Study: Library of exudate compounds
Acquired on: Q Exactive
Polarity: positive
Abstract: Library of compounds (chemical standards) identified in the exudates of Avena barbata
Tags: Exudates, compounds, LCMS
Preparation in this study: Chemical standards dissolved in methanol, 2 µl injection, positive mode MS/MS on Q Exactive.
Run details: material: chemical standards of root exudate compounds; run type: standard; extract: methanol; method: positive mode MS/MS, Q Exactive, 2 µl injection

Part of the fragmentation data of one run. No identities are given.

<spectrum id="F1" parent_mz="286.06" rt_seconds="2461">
<productMz>213.9918 241.0039 269.0361</productMz>
<abundance>4 100 26</abundance>
</spectrum>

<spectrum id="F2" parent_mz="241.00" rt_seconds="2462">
<productMz>213.9931 223.9773 232.0040</productMz>
<abundance>100 46 66</abundance>
</spectrum>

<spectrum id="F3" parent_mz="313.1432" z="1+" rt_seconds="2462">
<productMz>91.0550 92.0585 149.0238 272.9704</productMz>
<abundance>100 5 53 42</abundance>
</spectrum>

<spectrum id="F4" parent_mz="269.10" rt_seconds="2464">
<productMz>104.9930 186.9960 241.9879 250.9884 269.1000</productMz>
<abundance>6 1 5 25 100</abundance>
</spectrum>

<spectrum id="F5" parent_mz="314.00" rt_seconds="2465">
<productMz>91.0550 92.0584 149.0238 150.0272 205.0864 272.9703</productMz>
<abundance>100 11 59 7 5 82</abundance>
</spectrum>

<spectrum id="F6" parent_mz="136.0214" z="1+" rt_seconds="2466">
<productMz>50.9847 59.0500 69.0110 73.0658 91.0547 96.0310 136.0220</productMz>
<abundance>1 1 1 1 1 1 100</abundance>
</spectrum>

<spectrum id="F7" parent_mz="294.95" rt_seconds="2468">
<productMz>157.0500 184.0197 203.0923 225.0433 239.7349 240.0818 241.9879 250.9883 269.0359 278.8704 294.9525</productMz>
<abundance>2 8 2 1 1 5 2 27 14 1 100</abundance>
</spectrum>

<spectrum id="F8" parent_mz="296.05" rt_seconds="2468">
<productMz>88.0765 184.0197 223.9774 240.0824 241.9886 250.9885 269.0354</productMz>
<abundance>16 56 13 33 4 100 68</abundance>
</spectrum>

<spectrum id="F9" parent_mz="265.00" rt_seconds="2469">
<productMz>223.9775 241.9881 256.0038</productMz>
<abundance>42 100 32</abundance>
</spectrum>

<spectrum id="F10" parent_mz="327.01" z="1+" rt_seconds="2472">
<productMz>98.9850 174.9928 251.0007</productMz>
<abundance>100 57 23</abundance>
</spectrum>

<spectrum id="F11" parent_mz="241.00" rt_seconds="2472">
<productMz>213.9931 223.9776 232.0037</productMz>
<abundance>100 54 65</abundance>
</spectrum>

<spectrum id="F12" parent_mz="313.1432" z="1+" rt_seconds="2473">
<productMz>91.0551 149.0238 272.9705</productMz>
<abundance>100 50 42</abundance>
</spectrum>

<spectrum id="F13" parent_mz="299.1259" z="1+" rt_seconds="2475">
<productMz>59.0614 130.9391 153.0140 187.0017 243.0642</productMz>
<abundance>7 38 8 100 18</abundance>
</spectrum>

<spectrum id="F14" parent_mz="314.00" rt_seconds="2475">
<productMz>91.0551 92.0583 149.0238 150.0273 272.9704</productMz>
<abundance>100 12 52 6 89</abundance>
</spectrum>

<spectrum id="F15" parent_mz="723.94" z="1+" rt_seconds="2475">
<productMz>464.9574 465.9546 473.9589 696.9298</productMz>
<abundance>47 7 100 20</abundance>
</spectrum>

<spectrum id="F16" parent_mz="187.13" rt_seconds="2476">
<productMz>83.0865 88.0224 104.9931 142.0689 187.1269</productMz>
<abundance>11 72 28 3 100</abundance>
</spectrum>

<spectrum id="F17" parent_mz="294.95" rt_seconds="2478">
<productMz>88.0764 144.9861 149.0238 157.0500 183.7751 184.0201 193.1005 212.8611 223.9774 240.0824 241.9878 250.9880 269.0351 294.9524</productMz>
<abundance>1 1 2 6 2 10 1 2 2 7 1 30 21 100</abundance>
</spectrum>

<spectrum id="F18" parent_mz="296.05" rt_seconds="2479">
<productMz>88.0764 184.0193 240.0822 241.9881 250.9883 269.0354</productMz>
<abundance>13 55 36 6 100 64</abundance>
</spectrum>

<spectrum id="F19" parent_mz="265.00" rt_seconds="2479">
<productMz>223.9775 241.9881 256.0038</productMz>
<abundance>44 100 35</abundance>
</spectrum>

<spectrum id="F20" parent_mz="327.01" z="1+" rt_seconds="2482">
<productMz>98.9849 174.9928 251.0012</productMz>
<abundance>100 56 22</abundance>
</spectrum>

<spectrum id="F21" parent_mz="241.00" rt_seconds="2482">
<productMz>209.0603 213.9931 223.9774 232.0039</productMz>
<abundance>11 100 55 66</abundance>
</spectrum>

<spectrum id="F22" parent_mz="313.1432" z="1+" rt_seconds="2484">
<productMz>91.0551 92.0584 149.0238 272.9705</productMz>
<abundance>100 4 49 37</abundance>
</spectrum>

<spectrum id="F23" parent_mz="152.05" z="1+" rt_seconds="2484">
<productMz>51.0464 58.0662 59.0501 59.0741 60.9276 65.9067 89.0606 101.0680 152.0477</productMz>
<abundance>1 12 1 14 1 1 5 1 100</abundance>
</spectrum>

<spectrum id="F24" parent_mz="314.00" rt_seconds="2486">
<productMz>91.0550 92.0585 149.0239 150.0275 205.0867 272.9704</productMz>
<abundance>100 11 52 7 5 74</abundance>
</spectrum>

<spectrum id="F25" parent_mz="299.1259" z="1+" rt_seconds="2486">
<productMz>130.9390 153.0136 187.0018 243.0645</productMz>
<abundance>39 9 100 20</abundance>
</spectrum>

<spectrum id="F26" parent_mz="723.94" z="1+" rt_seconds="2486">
<productMz>464.9587 465.9527 473.9590 696.9316</productMz>
<abundance>58 9 100 21</abundance>
</spectrum>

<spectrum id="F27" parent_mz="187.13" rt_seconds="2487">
<productMz>83.0864 88.0224 104.9930 105.0488 142.0689 187.1269</productMz>
<abundance>9 77 27 3 5 100</abundance>
</spectrum>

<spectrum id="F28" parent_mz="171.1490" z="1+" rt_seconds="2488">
<productMz>72.0454 83.0866 89.0718 171.1497</productMz>
<abundance>19 4 44 100</abundance>
</spectrum>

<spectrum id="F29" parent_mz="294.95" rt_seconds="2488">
<productMz>59.0504 108.8748 157.0500 157.8503 184.0194 203.0928 223.9774 240.0827 250.9883 269.0354 294.9523</productMz>
<abundance>2 2 4 3 17 4 5 6 49 27 100</abundance>
</spectrum>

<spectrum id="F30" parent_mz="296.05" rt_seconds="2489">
<productMz>88.0765 184.0198 223.9773 240.0826 241.9879 250.9880 269.0353</productMz>
<abundance>15 82 17 45 8 100 80</abundance>
</spectrum>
